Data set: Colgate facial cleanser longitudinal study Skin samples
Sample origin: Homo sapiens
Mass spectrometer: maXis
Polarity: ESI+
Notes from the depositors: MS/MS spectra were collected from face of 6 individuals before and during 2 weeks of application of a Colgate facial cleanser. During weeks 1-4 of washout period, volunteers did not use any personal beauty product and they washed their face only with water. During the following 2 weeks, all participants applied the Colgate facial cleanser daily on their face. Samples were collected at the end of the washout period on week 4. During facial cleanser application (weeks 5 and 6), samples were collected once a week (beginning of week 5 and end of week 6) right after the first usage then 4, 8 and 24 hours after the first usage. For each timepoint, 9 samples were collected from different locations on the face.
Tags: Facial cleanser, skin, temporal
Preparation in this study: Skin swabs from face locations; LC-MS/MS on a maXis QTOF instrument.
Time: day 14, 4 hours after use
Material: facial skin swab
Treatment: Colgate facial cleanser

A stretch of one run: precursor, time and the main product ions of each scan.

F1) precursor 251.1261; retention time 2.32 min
m/z | intensità (%)
76.039 | 10
107.085 | 19
125.094 | 10
129.105 | 10
180.148 | 6
185.102 | 8
192.110 | 7
210.095 | 10
245.104 | 8
251.129 | 100

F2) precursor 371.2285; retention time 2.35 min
m/z | intensità (%)
89.062 | 14
120.080 | 13
133.085 | 34
159.085 | 13
168.064 | 13
177.111 | 29
183.057 | 11
189.127 | 15
197.131 | 12
240.075 | 12
261.094 | 13
320.208 | 13
357.176 | 13
371.228 | 100

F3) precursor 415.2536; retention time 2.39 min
m/z | intensità (%)
84.043 | 25
111.043 | 28
120.076 | 23
133.091 | 50
159.085 | 53
177.096 | 28
178.122 | 30
233.169 | 26
236.087 | 25
265.164 | 44
329.167 | 24
387.248 | 30
398.214 | 26
415.258 | 100

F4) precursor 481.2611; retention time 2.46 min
m/z | intensità (%)
86.095 | 5
130.049 | 5
161.058 | 4
221.135 | 4
222.087 | 4
223.060 | 3
233.226 | 4
251.129 | 8
277.149 | 4
366.133 | 4
366.952 | 5
400.160 | 4
419.246 | 4
481.261 | 100

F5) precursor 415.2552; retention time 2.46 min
m/z | intensità (%)
89.057 | 20
117.093 | 12
120.082 | 14
133.090 | 25
158.083 | 13
166.050 | 9
193.043 | 10
231.164 | 9
275.147 | 9
277.096 | 10
281.130 | 10
311.146 | 9
353.177 | 9
415.252 | 100

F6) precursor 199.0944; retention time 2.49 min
m/z | intensità (%)
139.067 | 5
144.888 | 4
165.086 | 5
170.813 | 2
199.094 | 100

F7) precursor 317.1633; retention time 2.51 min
m/z | intensità (%)
116.071 | 32
149.063 | 47
157.132 | 42
174.101 | 43
185.128 | 41
186.052 | 23
188.071 | 25
193.015 | 26
193.052 | 25
196.107 | 21
205.096 | 48
231.081 | 25
300.162 | 25
317.160 | 100

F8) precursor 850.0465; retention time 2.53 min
m/z | intensità (%)
225.926 | 5
230.930 | 5
299.927 | 7
320.920 | 8
434.955 | 5
452.969 | 7
454.936 | 5
563.966 | 7
655.986 | 6
675.985 | 14
676.994 | 6
808.002 | 100
809.001 | 15
850.051 | 43

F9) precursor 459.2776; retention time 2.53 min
m/z | intensità (%)
133.053 | 57
149.096 | 19
177.118 | 47
186.060 | 20
193.005 | 24
204.043 | 19
221.141 | 34
245.114 | 36
257.118 | 43
263.125 | 28
264.129 | 20
293.148 | 25
301.071 | 27
459.272 | 100

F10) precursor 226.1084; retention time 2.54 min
m/z | intensità (%)
95.088 | 15
99.047 | 21
107.083 | 16
109.064 | 20
113.016 | 10
127.074 | 13
165.124 | 9
167.103 | 18
181.121 | 13
191.170 | 4
207.138 | 12
209.084 | 15
226.108 | 100

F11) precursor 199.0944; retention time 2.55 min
m/z | intensità (%)
137.023 | 11
181.043 | 5
199.094 | 100

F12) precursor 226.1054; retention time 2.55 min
m/z | intensità (%)
95.084 | 7
99.043 | 11
121.103 | 8
139.051 | 7
145.020 | 12
149.096 | 8
151.106 | 9
157.126 | 7
179.058 | 7
191.106 | 8
195.109 | 8
207.135 | 9
209.190 | 6
226.102 | 100

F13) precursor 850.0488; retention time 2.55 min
m/z | intensità (%)
168.072 | 4
236.962 | 9
256.975 | 4
301.068 | 5
320.907 | 4
337.946 | 5
357.129 | 4
391.929 | 6
644.008 | 5
675.982 | 12
742.141 | 5
807.996 | 100
808.989 | 7
850.054 | 40

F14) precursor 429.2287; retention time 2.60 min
m/z | intensità (%)
103.037 | 23
120.082 | 19
161.137 | 22
173.072 | 19
181.052 | 19
184.074 | 28
191.091 | 48
209.127 | 19
226.100 | 100
228.144 | 22
265.130 | 20
313.164 | 19
427.236 | 20
429.229 | 83

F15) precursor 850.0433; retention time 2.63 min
m/z | intensità (%)
232.925 | 6
236.960 | 6
254.966 | 6
276.969 | 7
288.007 | 8
319.936 | 7
431.971 | 9
500.989 | 6
563.974 | 8
583.982 | 8
675.974 | 16
807.998 | 100
809.008 | 33
850.053 | 22

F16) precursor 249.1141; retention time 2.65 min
m/z | intensità (%)
95.083 | 9
103.053 | 8
133.972 | 7
152.158 | 3
188.085 | 12
190.111 | 10
220.141 | 11
221.113 | 8
231.108 | 8
243.141 | 11
249.114 | 100

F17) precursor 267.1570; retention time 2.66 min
m/z | intensità (%)
129.069 | 7
157.071 | 8
159.083 | 6
160.084 | 8
177.054 | 8
184.057 | 7
187.080 | 16
200.034 | 8
231.101 | 6
237.120 | 14
249.111 | 100
249.148 | 7
250.157 | 6
267.154 | 70

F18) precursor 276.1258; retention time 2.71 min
m/z | intensità (%)
132.996 | 5
135.085 | 5
152.080 | 4
166.088 | 8
169.070 | 4
169.083 | 5
195.084 | 6
212.109 | 11
214.108 | 5
232.114 | 4
241.141 | 5
258.114 | 6
259.099 | 6
276.126 | 100

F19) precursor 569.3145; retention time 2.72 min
m/z | intensità (%)
182.140 | 4
197.166 | 4
219.103 | 12
233.022 | 4
237.117 | 6
249.114 | 9
251.091 | 10
267.123 | 4
268.155 | 3
290.115 | 4
404.139 | 4
549.352 | 3
567.273 | 4
569.315 | 100

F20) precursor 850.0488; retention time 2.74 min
m/z | intensità (%)
237.960 | 5
299.928 | 5
339.944 | 5
353.187 | 7
431.941 | 10
471.971 | 6
543.962 | 15
549.164 | 6
563.971 | 8
605.242 | 7
675.976 | 23
807.998 | 100
809.015 | 29
850.047 | 46

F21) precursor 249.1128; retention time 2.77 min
m/z | intensità (%)
117.094 | 69
133.085 | 37
159.085 | 40
187.070 | 100
189.093 | 50
189.128 | 50
201.052 | 60
203.068 | 61
204.085 | 81
217.085 | 41
231.118 | 53

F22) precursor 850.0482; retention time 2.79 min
m/z | intensità (%)
110.076 | 4
175.981 | 6
288.994 | 4
311.074 | 4
319.940 | 5
329.981 | 6
335.224 | 4
505.136 | 4
563.961 | 5
675.993 | 15
677.000 | 6
807.999 | 100
808.996 | 14
850.045 | 24

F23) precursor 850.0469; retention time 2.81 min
m/z | intensità (%)
248.917 | 7
271.940 | 5
276.977 | 7
299.931 | 10
311.191 | 5
328.975 | 5
383.263 | 6
450.941 | 6
543.969 | 7
627.963 | 6
675.969 | 22
808.007 | 100
808.999 | 16
850.049 | 44

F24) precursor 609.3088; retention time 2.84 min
m/z | intensità (%)
89.058 | 13
90.064 | 9
133.090 | 6
166.907 | 6
181.048 | 6
187.099 | 9
221.120 | 6
221.142 | 6
249.111 | 6
312.198 | 6
358.187 | 6
366.187 | 7
591.358 | 28
609.310 | 100

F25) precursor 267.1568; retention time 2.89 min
m/z | intensità (%)
187.078 | 4
231.101 | 3
231.136 | 3
249.114 | 90
249.155 | 4
250.116 | 15
265.139 | 3
267.156 | 100

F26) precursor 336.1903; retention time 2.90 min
m/z | intensità (%)
167.095 | 53
171.109 | 63
199.142 | 76
202.046 | 100
211.144 | 73
227.157 | 56
254.153 | 57
297.120 | 83
307.187 | 65
319.155 | 64
327.175 | 56
329.190 | 97
331.197 | 55
336.193 | 87

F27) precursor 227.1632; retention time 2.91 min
m/z | intensità (%)
150.138 | 15
151.117 | 9
152.116 | 11
169.122 | 15
191.136 | 9
199.185 | 21
200.975 | 13
207.132 | 13
209.154 | 100
210.154 | 35

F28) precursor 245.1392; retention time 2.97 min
m/z | intensità (%)
97.105 | 12
124.090 | 15
189.111 | 38
223.010 | 13
227.126 | 36
245.142 | 100

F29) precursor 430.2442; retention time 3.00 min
m/z | intensità (%)
159.091 | 11
173.075 | 9
216.127 | 42
217.124 | 29
226.129 | 16
227.194 | 11
267.093 | 10
271.094 | 9
293.025 | 11
301.166 | 16
310.106 | 10
356.162 | 9
418.155 | 12
430.242 | 100

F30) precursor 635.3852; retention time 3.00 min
m/z | intensità (%)
89.056 | 11
131.073 | 14
133.084 | 43
139.037 | 10
175.097 | 18
177.110 | 28
220.127 | 13
221.142 | 25
222.144 | 10
265.161 | 11
326.194 | 12
327.216 | 11
353.214 | 15
635.392 | 100

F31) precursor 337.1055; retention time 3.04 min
m/z | intensità (%)
106.047 | 8
135.080 | 9
175.077 | 7
185.120 | 8
239.130 | 9
255.116 | 8
277.198 | 13
279.148 | 9
283.156 | 11
292.147 | 7
293.186 | 11
302.165 | 13
335.196 | 11
337.107 | 100

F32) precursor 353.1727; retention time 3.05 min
m/z | intensità (%)
133.088 | 28
134.086 | 20
163.038 | 14
169.035 | 20
177.113 | 22
188.104 | 18
233.166 | 21
278.136 | 16
279.031 | 14
310.026 | 15
324.035 | 16
335.162 | 34
351.200 | 48
353.174 | 100

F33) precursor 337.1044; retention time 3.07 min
m/z | intensità (%)
133.085 | 18
151.075 | 14
151.094 | 11
169.041 | 12
209.088 | 12
217.002 | 13
235.115 | 16
291.148 | 13
293.188 | 11
296.054 | 15
300.119 | 12
309.891 | 11
320.189 | 20
337.108 | 100

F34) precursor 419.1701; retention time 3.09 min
m/z | intensità (%)
133.082 | 66
134.050 | 32
170.058 | 30
190.065 | 51
191.041 | 36
195.081 | 40
205.087 | 100
235.093 | 46
265.111 | 80
291.095 | 31
309.198 | 39
365.226 | 32
383.153 | 50
401.167 | 60

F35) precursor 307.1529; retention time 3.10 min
m/z | intensità (%)
121.095 | 6
139.077 | 10
169.042 | 9
169.088 | 13
201.064 | 7
231.137 | 7
245.079 | 10
245.106 | 8
254.117 | 6
262.070 | 6
281.107 | 6
289.169 | 6
305.158 | 10
307.150 | 100

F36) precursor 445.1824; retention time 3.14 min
m/z | intensità (%)
89.061 | 40
100.075 | 60
119.050 | 46
135.041 | 46
162.066 | 40
186.088 | 100
207.140 | 43
223.075 | 42
238.095 | 40
332.196 | 48
341.186 | 46
403.265 | 55
425.259 | 49
439.267 | 46

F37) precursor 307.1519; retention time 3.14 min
m/z | intensità (%)
164.920 | 11
223.091 | 7
243.121 | 8
260.102 | 10
261.086 | 13
267.123 | 7
268.266 | 9
289.153 | 6
290.186 | 14
291.136 | 26
291.242 | 7
304.115 | 6
305.144 | 9
307.155 | 100

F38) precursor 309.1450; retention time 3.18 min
m/z | intensità (%)
121.040 | 4
177.097 | 2
273.126 | 4
273.189 | 4
291.134 | 63
292.138 | 22
307.154 | 5
309.144 | 100

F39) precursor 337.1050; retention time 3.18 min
m/z | intensità (%)
166.086 | 18
167.089 | 10
192.103 | 21
205.080 | 11
235.140 | 12
249.116 | 16
255.114 | 13
277.183 | 13
303.188 | 15
303.297 | 12
319.285 | 11
335.143 | 12
335.245 | 12
337.107 | 100

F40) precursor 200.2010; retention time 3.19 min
m/z | intensità (%)
165.097 | 26
176.971 | 16
183.115 | 17
183.146 | 10
200.203 | 100

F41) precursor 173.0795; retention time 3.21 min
m/z | intensità (%)
150.015 | 21
155.106 | 28
173.078 | 100

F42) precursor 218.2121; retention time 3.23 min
m/z | intensità (%)
117.058 | 18
201.114 | 13
218.215 | 100

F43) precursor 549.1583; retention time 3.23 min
m/z | intensità (%)
89.060 | 19
115.960 | 21
129.104 | 7
181.051 | 11
255.100 | 8
323.184 | 6
328.148 | 6
337.107 | 12
338.110 | 7
373.229 | 6
381.215 | 6
513.331 | 6
547.157 | 8
549.159 | 100

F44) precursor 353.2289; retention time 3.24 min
m/z | intensità (%)
176.118 | 9
177.122 | 5
204.140 | 7
231.094 | 6
285.125 | 6
295.180 | 5
305.215 | 6
309.007 | 6
327.128 | 5
333.174 | 6
335.215 | 9
351.151 | 7
351.189 | 13
353.226 | 100

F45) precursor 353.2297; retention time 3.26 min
m/z | intensità (%)
153.054 | 11
156.081 | 7
161.088 | 8
177.129 | 8
183.041 | 9
251.076 | 8
295.045 | 6
318.168 | 8
329.047 | 7
336.226 | 8
339.211 | 7
351.169 | 8
351.212 | 12
353.228 | 100

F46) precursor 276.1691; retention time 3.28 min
m/z | intensità (%)
85.102 | 16
105.075 | 30
124.078 | 16
124.114 | 9
129.090 | 25
136.008 | 19
143.105 | 16
162.111 | 19
203.074 | 28
205.101 | 17
215.028 | 14
215.159 | 17
215.214 | 14
232.175 | 100

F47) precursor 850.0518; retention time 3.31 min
m/z | intensità (%)
194.003 | 5
236.961 | 7
245.936 | 5
319.922 | 5
411.940 | 5
429.949 | 6
451.949 | 8
563.967 | 6
655.972 | 10
675.985 | 13
676.985 | 6
808.002 | 100
809.021 | 14
850.042 | 44

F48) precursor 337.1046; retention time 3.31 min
m/z | intensità (%)
93.074 | 37
119.038 | 30
127.109 | 19
155.108 | 25
182.083 | 12
184.148 | 10
201.117 | 17
222.082 | 14
282.206 | 16
311.188 | 13
316.117 | 10
319.278 | 21
335.178 | 16
337.108 | 100

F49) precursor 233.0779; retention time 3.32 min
m/z | intensità (%)
179.180 | 90
186.185 | 56
187.123 | 62
199.967 | 64
215.135 | 100
231.105 | 77

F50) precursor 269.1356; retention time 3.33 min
m/z | intensità (%)
95.093 | 24
121.090 | 27
167.010 | 15
171.122 | 15
181.103 | 27
211.146 | 17
211.199 | 24
223.127 | 24
233.147 | 16
233.197 | 20
251.172 | 18
251.237 | 31
267.118 | 22
269.137 | 100

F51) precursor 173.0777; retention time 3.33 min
m/z | intensità (%)
138.065 | 23
173.077 | 100

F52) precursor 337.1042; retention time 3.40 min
m/z | intensità (%)
100.058 | 12
176.070 | 16
179.105 | 16
182.052 | 3
229.100 | 9
248.129 | 9
263.185 | 14
268.189 | 5
275.163 | 11
293.211 | 8
310.952 | 12
315.215 | 10
335.181 | 38
337.100 | 100

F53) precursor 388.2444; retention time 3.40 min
m/z | intensità (%)
160.135 | 79
184.105 | 15
201.122 | 100
208.138 | 17
229.119 | 75
232.101 | 24
233.122 | 17
234.148 | 33
239.059 | 17
273.149 | 23
277.029 | 23
328.069 | 17
342.205 | 19
373.236 | 15

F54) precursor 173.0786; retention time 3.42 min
m/z | intensità (%)
133.962 | 4
150.017 | 15
173.078 | 100

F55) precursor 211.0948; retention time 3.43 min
m/z | intensità (%)
125.132 | 14
149.062 | 10
153.096 | 13
192.097 | 14
211.094 | 100

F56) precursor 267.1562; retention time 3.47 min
m/z | intensità (%)
93.067 | 18
109.103 | 15
159.084 | 16
167.140 | 15
191.109 | 10
231.116 | 20
231.155 | 11
250.248 | 17
251.197 | 5
267.155 | 100

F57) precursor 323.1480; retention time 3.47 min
m/z | intensità (%)
97.104 | 15
137.097 | 11
146.017 | 19
177.103 | 8
179.067 | 12
183.111 | 14
202.104 | 11
206.138 | 13
231.158 | 13
232.136 | 11
237.154 | 10
258.159 | 10
321.164 | 10
323.149 | 100

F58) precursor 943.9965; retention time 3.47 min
m/z | intensità (%)
119.083 | 23
179.107 | 17
239.129 | 17
247.121 | 24
284.150 | 30
298.109 | 19
315.124 | 22
349.080 | 22
457.264 | 17
461.154 | 20
657.109 | 19
670.133 | 22
822.331 | 17
943.999 | 100

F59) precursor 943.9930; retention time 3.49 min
m/z | intensità (%)
215.140 | 12
221.130 | 9
272.133 | 8
291.159 | 7
365.201 | 7
381.131 | 9
413.166 | 7
416.070 | 9
430.102 | 9
487.189 | 7
573.150 | 8
827.333 | 8
857.287 | 7
943.991 | 100

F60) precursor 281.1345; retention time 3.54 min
m/z | intensità (%)
93.071 | 86
157.116 | 77
163.101 | 69
182.035 | 60
197.127 | 46
207.994 | 56
208.026 | 100
219.829 | 30
223.130 | 95
242.210 | 45
263.127 | 87
263.167 | 47
265.250 | 60
276.084 | 56
